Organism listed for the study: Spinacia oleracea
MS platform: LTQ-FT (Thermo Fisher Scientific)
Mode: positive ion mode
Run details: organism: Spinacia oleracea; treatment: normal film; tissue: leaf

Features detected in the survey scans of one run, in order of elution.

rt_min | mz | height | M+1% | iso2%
20.01 | 1059.852 | 1.7e4 | - | -
20.01 | 744.273 | 1.3e4 | - | -
20.01 | 1059.706 | 1.2e4 | - | -
20.01 | 1059.421 | 1.1e4 | - | -
20.01 | 837.181 | 1.1e4 | - | -
20.04 | 350.117 | 2.4e4 | - | -
20.04 | 1120.082 | 1.1e4 | - | -
20.04 | 425.254 | 1.0e4 | - | -
20.04 | 650.793 | 9.0e3 | - | -
20.04 | 460.690 | 8.7e3 | - | -
20.04 | 744.381 | 8.6e3 | - | -
20.07 | 494.218 | 2.8e4 | - | -
20.07 | 789.733 | 9.7e3 | - | -
20.07 | 368.554 | 8.3e3 | - | -
20.11 | 374.145 | 1.9e4 | - | -
20.11 | 812.910 | 1.7e4 | - | -
20.11 | 650.883 | 1.2e4 | - | -
20.11 | 651.247 | 1.0e4 | - | -
20.14 | 647.417 | 1.5e4 | - | -
20.14 | 707.091 | 1.5e4 | 63 | -
20.14 | 602.573 | 1.2e4 | - | -
20.14 | 738.828 | 1.2e4 | - | -
20.14 | 648.335 | 1.1e4 | - | -
20.14 | 266.233 | 1.0e4 | - | -
20.14 | 778.499 | 9.3e3 | - | -
20.14 | 715.971 | 7.8e3 | - | -
20.17 | 707.002 | 2.5e4 | 63 | -
20.17 | 970.994 | 2.2e4 | 85 | -
20.17 | 777.602 | 2.1e4 | - | -
20.17 | 598.232 | 1.8e4 | - | -
20.17 | 715.871 | 1.6e4 | - | -
20.17 | 971.620 | 1.6e4 | - | -
20.17 | 598.310 | 1.5e4 | - | -
20.17 | 1109.853 | 1.3e4 | - | -
20.17 | 337.689 | 1.3e4 | - | -
20.17 | 738.919 | 8.9e3 | - | -
20.17 | 249.206 | 8.5e3 | - | -
20.17 | 677.427 | 8.2e3 | - | -
20.20 | 598.002 | 2.8e4 | - | -
20.20 | 776.799 | 2.6e4 | - | -
20.20 | 598.156 | 2.4e4 | - | -
20.20 | 971.374 | 2.4e4 | - | -
20.20 | 778.698 | 1.5e4 | - | -
20.20 | 649.001 | 1.5e4 | - | -
20.20 | 862.997 | 1.5e4 | - | -
20.20 | 777.701 | 1.0e4 | - | -
20.23 | 598.077 | 2.7e4 | - | -
20.23 | 691.065 | 2.3e4 | - | -
20.23 | 812.810 | 1.4e4 | - | -
20.23 | 469.354 | 1.1e4 | - | -
20.23 | 860.179 | 9.5e3 | - | -
20.26 | 597.925 | 2.3e4 | - | -
20.26 | 641.220 | 2.1e4 | - | -
20.26 | 1006.049 | 1.6e4 | - | -
20.26 | 708.272 | 8.7e3 | - | -
20.26 | 864.998 | 8.6e3 | - | -
20.26 | 757.659 | 8.4e3 | - | -
20.26 | 965.396 | 8.2e3 | - | -
20.29 | 647.500 | 2.7e4 | - | -
20.29 | 776.697 | 1.4e4 | - | -
20.29 | 1139.656 | 1.4e4 | - | -
20.29 | 812.710 | 1.1e4 | - | -
20.32 | 1123.683 | 1.9e4 | 57 | -
20.32 | 833.322 | 1.5e4 | - | -
20.32 | 1171.512 | 1.3e4 | - | -
20.32 | 249.206 | 8.1e3 | - | -
20.35 | 657.168 | 2.0e4 | - | -
20.35 | 832.871 | 1.6e4 | - | -
20.35 | 378.030 | 8.3e3 | - | -
20.38 | 706.639 | 2.7e4 | - | -
20.38 | 519.245 | 2.4e4 | - | -
20.38 | 536.271 | 2.4e4 | - | -
20.38 | 236.184 | 2.0e4 | - | -
20.42 | 1127.314 | 3.0e4 | 58 | -
20.42 | 715.973 | 2.1e4 | - | -
20.42 | 893.168 | 1.7e4 | - | -
20.42 | 894.590 | 1.4e4 | - | -
20.42 | 595.143 | 1.1e4 | - | -
20.45 | 649.157 | 2.9e4 | - | -
20.45 | 893.217 | 2.8e4 | - | -
20.45 | 906.133 | 2.5e4 | - | -
20.45 | 350.117 | 2.3e4 | - | -
20.45 | 1020.386 | 2.3e4 | - | -
20.45 | 549.903 | 2.1e4 | - | -
20.45 | 1019.672 | 1.7e4 | 88 | -
20.45 | 957.744 | 1.6e4 | - | -
20.45 | 793.497 | 1.4e4 | - | -
20.45 | 539.596 | 1.2e4 | - | -
20.45 | 892.212 | 1.2e4 | - | -
20.45 | 714.974 | 1.2e4 | - | -
20.45 | 215.842 | 9.6e3 | - | -
20.45 | 215.843 | 9.3e3 | - | -
20.48 | 549.672 | 3.0e4 | - | -
20.48 | 614.273 | 2.9e4 | - | -
20.48 | 691.055 | 2.9e4 | - | -
20.48 | 893.205 | 2.9e4 | - | -
20.48 | 793.190 | 2.5e4 | 76 | 46
20.48 | 795.301 | 2.1e4 | - | -
20.48 | 394.893 | 2.1e4 | - | -
20.48 | 502.589 | 2.0e4 | - | -
20.48 | 1105.661 | 1.9e4 | - | -
20.48 | 460.707 | 1.7e4 | - | -
20.48 | 851.437 | 1.7e4 | - | -
20.48 | 538.287 | 1.7e4 | - | -
20.48 | 851.218 | 1.5e4 | - | -
20.48 | 651.066 | 1.5e4 | - | -
20.48 | 541.281 | 1.5e4 | - | -
20.48 | 851.328 | 1.3e4 | - | -
20.48 | 795.522 | 1.3e4 | - | -
20.48 | 269.800 | 1.2e4 | - | -
20.48 | 894.836 | 1.2e4 | - | -
20.48 | 359.732 | 1.2e4 | - | -
20.48 | 651.157 | 1.0e4 | - | -
20.48 | 345.532 | 1.0e4 | - | -
20.48 | 894.463 | 9.8e3 | - | -
20.48 | 982.368 | 9.5e3 | 117 | -
20.48 | 549.980 | 9.1e3 | - | -
20.48 | 795.636 | 8.6e3 | - | -
20.51 | 649.977 | 2.5e4 | - | -
20.51 | 789.759 | 2.1e4 | - | -
20.51 | 1020.531 | 1.9e4 | - | -
20.51 | 549.595 | 1.8e4 | - | -
20.51 | 957.619 | 1.8e4 | - | -
20.51 | 549.827 | 1.6e4 | - | -
20.51 | 308.001 | 1.4e4 | - | -
20.51 | 696.908 | 1.2e4 | - | -
20.51 | 795.080 | 1.2e4 | 116 | -
20.51 | 650.068 | 9.8e3 | - | -
20.51 | 539.586 | 9.4e3 | - | -
20.51 | 1019.527 | 8.7e3 | - | -
20.51 | 649.595 | 7.9e3 | - | -
20.54 | 595.728 | 3.0e4 | - | -
20.54 | 713.971 | 2.5e4 | - | -
20.54 | 552.836 | 2.3e4 | - | -
20.54 | 425.262 | 1.6e4 | - | -
20.54 | 460.700 | 1.5e4 | - | -
20.54 | 794.304 | 1.4e4 | - | -
20.54 | 714.450 | 9.6e3 | - | -
20.57 | 874.625 | 2.1e4 | - | -
20.57 | 549.750 | 1.6e4 | - | -
20.57 | 595.813 | 1.5e4 | - | -
20.57 | 697.293 | 1.2e4 | - | -
20.57 | 1140.659 | 1.0e4 | - | -
20.57 | 649.505 | 9.2e3 | - | -
20.60 | 1141.329 | 3.0e4 | - | -
20.60 | 443.298 | 1.3e4 | - | -
20.60 | 863.873 | 9.5e3 | - | -
20.60 | 339.093 | 9.5e3 | - | -
20.63 | 551.353 | 1.1e4 | - | -
20.66 | 377.042 | 2.8e4 | - | -
20.69 | 610.213 | 1.3e4 | - | -
20.73 | 589.194 | 2.8e4 | - | -
20.73 | 614.281 | 2.7e4 | - | -
20.73 | 1105.686 | 2.0e4 | - | -
20.73 | 267.741 | 1.9e4 | - | -
20.73 | 820.254 | 1.8e4 | - | -
20.73 | 394.896 | 1.7e4 | - | -
20.73 | 825.210 | 1.1e4 | - | -
20.73 | 460.710 | 1.1e4 | - | -
20.73 | 368.570 | 1.0e4 | - | -
20.73 | 266.233 | 8.9e3 | - | -
20.73 | 269.139 | 8.6e3 | - | -
20.73 | 1161.727 | 8.0e3 | - | -
20.76 | 614.296 | 3.0e4 | - | -
20.76 | 552.866 | 2.8e4 | - | -
20.76 | 789.804 | 2.5e4 | - | -
20.76 | 921.433 | 2.1e4 | - | -
20.76 | 394.907 | 2.0e4 | - | -
20.76 | 502.606 | 2.0e4 | - | -
20.76 | 425.285 | 1.8e4 | - | -
20.76 | 460.723 | 1.8e4 | - | -
20.76 | 841.184 | 1.6e4 | - | -
20.76 | 309.998 | 1.3e4 | - | -
20.76 | 1211.531 | 1.3e4 | 164 | -
20.76 | 308.001 | 1.2e4 | - | -
20.76 | 368.585 | 8.6e3 | - | -
20.76 | 249.206 | 8.2e3 | - | -
20.79 | 267.745 | 3.0e4 | - | -
20.79 | 789.788 | 2.5e4 | - | -
20.79 | 1382.091 | 2.0e4 | - | -
20.79 | 754.257 | 1.6e4 | - | -
20.79 | 803.172 | 1.4e4 | - | -
20.79 | 1104.709 | 7.8e3 | - | -
20.82 | 921.413 | 2.0e4 | - | -
20.82 | 857.274 | 1.1e4 | - | -
20.82 | 345.541 | 7.9e3 | - | -
20.82 | 695.124 | 7.9e3 | - | -
20.85 | 425.273 | 1.9e4 | - | -
20.85 | 460.715 | 1.8e4 | - | -
20.85 | 378.030 | 7.6e3 | - | -
20.88 | 642.241 | 2.3e4 | - | -
20.88 | 924.474 | 9.1e3 | - | -
20.88 | 982.361 | 7.6e3 | - | -
20.92 | 1121.995 | 2.3e4 | - | -
20.92 | 924.355 | 2.0e4 | - | -
20.92 | 924.415 | 1.9e4 | - | -
20.92 | 981.875 | 1.9e4 | - | -
20.92 | 1047.201 | 1.9e4 | 259 | -
20.92 | 872.891 | 1.7e4 | - | -
20.92 | 924.238 | 1.6e4 | 55 | -
20.92 | 924.533 | 1.5e4 | - | -
20.92 | 872.998 | 8.5e3 | - | -
20.95 | 1122.432 | 2.6e4 | - | -
20.95 | 981.941 | 2.5e4 | - | -
20.95 | 1047.133 | 2.3e4 | 159 | -
20.95 | 1208.465 | 2.0e4 | - | -
20.95 | 982.056 | 1.8e4 | 71 | -
20.95 | 502.596 | 1.8e4 | - | -
20.95 | 1208.311 | 1.6e4 | - | -
20.95 | 425.278 | 1.5e4 | - | -
20.95 | 981.813 | 1.5e4 | - | -
20.95 | 394.901 | 1.5e4 | - | -
20.95 | 982.437 | 1.4e4 | - | -
20.95 | 982.250 | 1.3e4 | - | -
20.95 | 368.575 | 1.1e4 | - | -
20.95 | 1121.860 | 1.1e4 | 173 | -
20.95 | 1121.934 | 1.0e4 | - | -
20.95 | 873.280 | 9.6e3 | - | -
20.95 | 1208.153 | 8.3e3 | - | -
20.98 | 982.127 | 2.7e4 | - | -
20.98 | 1047.270 | 2.7e4 | 151 | -
20.98 | 1047.673 | 1.9e4 | - | -
20.98 | 1122.068 | 1.9e4 | - | -
20.98 | 1047.732 | 1.5e4 | - | -
20.98 | 1208.542 | 1.4e4 | - | -
20.98 | 266.233 | 9.9e3 | - | -
20.98 | 1140.659 | 9.1e3 | - | -
21.02 | 236.184 | 2.2e4 | - | -
21.02 | 591.172 | 1.4e4 | - | -
21.02 | 656.220 | 9.9e3 | - | -
21.02 | 1048.934 | 8.8e3 | - | -
21.02 | 1273.314 | 8.4e3 | - | -
21.05 | 425.093 | 2.5e4 | - | -
21.05 | 691.033 | 1.1e4 | - | -
21.05 | 833.237 | 1.0e4 | - | -
21.08 | 445.135 | 2.1e4 | - | -
21.08 | 743.298 | 1.3e4 | - | -
21.08 | 872.944 | 1.3e4 | - | -
21.08 | 1139.657 | 1.2e4 | - | -
21.08 | 817.227 | 1.2e4 | - | -
21.08 | 681.356 | 1.2e4 | - | -
21.08 | 908.138 | 1.1e4 | - | -
21.08 | 681.524 | 9.6e3 | - | -
21.08 | 1048.468 | 8.7e3 | - | -
21.11 | 786.284 | 2.5e4 | - | -
21.11 | 423.214 | 2.2e4 | - | -
21.11 | 691.053 | 2.0e4 | - | -
21.11 | 789.771 | 1.7e4 | - | -
21.11 | 511.327 | 9.7e3 | - | -
21.11 | 559.182 | 9.5e3 | - | -
21.11 | 817.126 | 9.1e3 | 76 | -
21.11 | 607.188 | 8.5e3 | - | -
21.11 | 368.562 | 8.3e3 | - | -
21.14 | 540.948 | 2.5e4 | - | -
21.14 | 469.354 | 1.1e4 | - | -
21.14 | 381.036 | 1.0e4 | - | -
21.18 | 350.117 | 2.3e4 | - | -
21.18 | 743.207 | 1.7e4 | - | -
21.18 | 681.104 | 1.3e4 | 74 | -
21.18 | 681.189 | 8.0e3 | - | -
21.21 | 743.025 | 1.7e4 | - | -
21.21 | 519.245 | 1.4e4 | - | -
21.21 | 425.266 | 1.2e4 | - | -
21.21 | 817.529 | 1.2e4 | - | -
21.21 | 743.116 | 1.1e4 | - | -
21.21 | 484.186 | 7.7e3 | - | -
21.24 | 995.269 | 2.1e4 | 35 | -
21.24 | 1201.386 | 1.9e4 | - | -
21.24 | 817.428 | 1.4e4 | - | -
21.24 | 743.389 | 9.3e3 | - | -
21.27 | 396.208 | 1.4e4 | - | -
21.27 | 769.278 | 1.1e4 | - | -
21.27 | 249.206 | 9.0e3 | - | -
21.30 | 593.245 | 1.9e4 | - | -
21.30 | 691.088 | 1.8e4 | - | -
21.30 | 974.427 | 1.3e4 | - | -
21.30 | 905.337 | 1.3e4 | 80 | -
21.30 | 425.287 | 7.9e3 | - | -
21.33 | 958.445 | 1.7e4 | 119 | -
21.33 | 1103.706 | 1.7e4 | - | -
21.33 | 708.272 | 1.6e4 | - | -
21.33 | 394.906 | 1.3e4 | - | -
21.33 | 425.282 | 1.1e4 | - | -
21.33 | 502.609 | 1.0e4 | - | -
21.36 | 691.076 | 1.7e4 | - | -
21.36 | 614.291 | 1.7e4 | - | -
21.36 | 817.726 | 7.7e3 | - | -
21.39 | 743.168 | 2.1e4 | - | -
21.39 | 471.150 | 1.8e4 | - | -
21.39 | 803.205 | 8.7e3 | - | -
21.43 | 493.192 | 2.2e4 | - | -
21.43 | 1009.285 | 1.9e4 | - | -
21.43 | 551.353 | 1.2e4 | - | -
21.43 | 266.233 | 8.8e3 | - | -
21.46 | 1273.312 | 2.6e4 | 64 | -
21.46 | 483.208 | 1.3e4 | - | -
21.46 | 394.876 | 1.2e4 | - | -
21.46 | 460.687 | 1.0e4 | - | -
21.46 | 502.566 | 1.0e4 | - | -
21.46 | 249.206 | 8.6e3 | - | -
21.49 | 691.033 | 2.1e4 | - | -
21.49 | 552.824 | 1.7e4 | - | -
21.49 | 789.743 | 1.5e4 | - | -
21.49 | 502.572 | 1.3e4 | - | -
21.49 | 425.257 | 1.2e4 | - | -
21.49 | 803.278 | 8.5e3 | - | -
21.52 | 350.117 | 2.4e4 | - | -
21.52 | 1105.664 | 1.4e4 | - | -
21.52 | 921.395 | 1.1e4 | - | -
21.52 | 840.258 | 9.0e3 | - | -
21.55 | 425.093 | 2.7e4 | - | -
21.55 | 666.262 | 2.6e4 | 27 | -
21.55 | 631.225 | 2.1e4 | - | -
21.55 | 691.055 | 2.0e4 | - | -
21.55 | 541.281 | 1.4e4 | - | -
21.55 | 656.220 | 1.4e4 | - | -
21.55 | 482.627 | 1.4e4 | - | -
21.55 | 1382.062 | 1.1e4 | - | -
21.55 | 612.210 | 8.4e3 | - | -
21.55 | 551.854 | 7.9e3 | - | -
21.58 | 614.251 | 2.0e4 | - | -
21.58 | 501.161 | 1.8e4 | - | -
21.58 | 394.881 | 1.4e4 | - | -
21.58 | 318.125 | 9.9e3 | - | -
21.58 | 509.093 | 8.0e3 | - | -
21.62 | 765.226 | 2.3e4 | - | -
21.62 | 655.200 | 1.3e4 | - | -
21.62 | 425.252 | 1.1e4 | - | -
21.62 | 218.103 | 9.0e3 | - | -
21.62 | 368.556 | 8.5e3 | - | -
21.69 | 803.205 | 1.3e4 | - | -
21.69 | 460.707 | 1.1e4 | - | -
21.69 | 1035.524 | 9.8e3 | 63 | -
21.69 | 311.758 | 9.7e3 | - | -
21.72 | 855.331 | 9.4e3 | - | -
21.72 | 378.030 | 8.4e3 | - | -
21.76 | 425.272 | 1.0e4 | - | -
21.82 | 507.172 | 2.2e4 | - | -
21.82 | 1133.459 | 1.6e4 | 53 | -
21.82 | 785.252 | 1.5e4 | - | -
21.82 | 394.887 | 1.3e4 | - | -
21.82 | 266.233 | 9.2e3 | - | -
21.85 | 840.258 | 3.0e4 | 43 | -
21.85 | 378.030 | 8.5e3 | - | -
21.88 | 691.032 | 2.1e4 | - | -
21.88 | 552.828 | 1.7e4 | - | -
21.88 | 789.745 | 1.6e4 | - | -
21.88 | 541.282 | 9.6e3 | - | -
21.92 | 236.184 | 2.6e4 | - | -
21.92 | 994.442 | 2.1e4 | - | -
21.92 | 614.253 | 2.0e4 | - | -
21.92 | 1293.047 | 1.4e4 | - | -
21.92 | 460.691 | 1.3e4 | - | -
21.92 | 394.879 | 1.3e4 | - | -
21.95 | 321.762 | 2.1e4 | - | -
21.95 | 833.217 | 1.9e4 | - | -
21.95 | 482.640 | 1.6e4 | - | -
21.95 | 529.215 | 1.4e4 | - | -
21.95 | 966.180 | 1.0e4 | - | -
21.98 | 614.264 | 3.0e4 | - | -
21.98 | 691.044 | 3.0e4 | - | -
21.98 | 552.841 | 2.5e4 | - | -
21.98 | 425.265 | 1.9e4 | - | -
21.98 | 502.582 | 1.8e4 | - | -
21.98 | 460.701 | 1.6e4 | - | -
21.98 | 872.284 | 1.2e4 | - | -
21.98 | 984.191 | 1.2e4 | - | -
21.98 | 368.563 | 1.2e4 | - | -
22.01 | 614.280 | 3.0e4 | - | -
22.01 | 789.767 | 2.3e4 | - | -
22.01 | 921.396 | 1.9e4 | - | -
22.01 | 460.707 | 1.8e4 | - | -
22.01 | 1279.462 | 1.8e4 | 56 | -
22.01 | 1292.240 | 1.7e4 | - | -
22.01 | 347.077 | 1.6e4 | - | -
22.01 | 368.571 | 1.4e4 | - | -
22.01 | 709.141 | 1.4e4 | - | -
22.01 | 345.533 | 1.2e4 | - | -
22.01 | 1145.509 | 1.0e4 | 160 | -
22.01 | 970.414 | 9.6e3 | - | -
22.01 | 1108.124 | 9.1e3 | - | -
22.01 | 969.637 | 8.2e3 | - | -
22.04 | 236.184 | 2.3e4 | - | -
22.04 | 1105.652 | 1.6e4 | - | -
22.04 | 921.382 | 1.5e4 | - | -
22.04 | 969.387 | 1.4e4 | - | -
22.04 | 309.998 | 9.7e3 | - | -
22.04 | 693.166 | 8.5e3 | - | -
22.07 | 691.066 | 2.8e4 | - | -
22.07 | 552.849 | 2.8e4 | - | -
22.07 | 610.272 | 2.6e4 | - | -
22.07 | 1105.693 | 1.8e4 | - | -
22.07 | 502.600 | 1.7e4 | - | -
22.07 | 394.898 | 1.5e4 | - | -
22.07 | 425.094 | 1.4e4 | - | -
22.07 | 269.139 | 1.3e4 | - | -
22.07 | 431.192 | 1.0e4 | - | -
22.10 | 943.322 | 2.5e4 | - | -
22.10 | 1120.734 | 2.1e4 | - | -
22.10 | 1257.513 | 2.0e4 | 53 | -
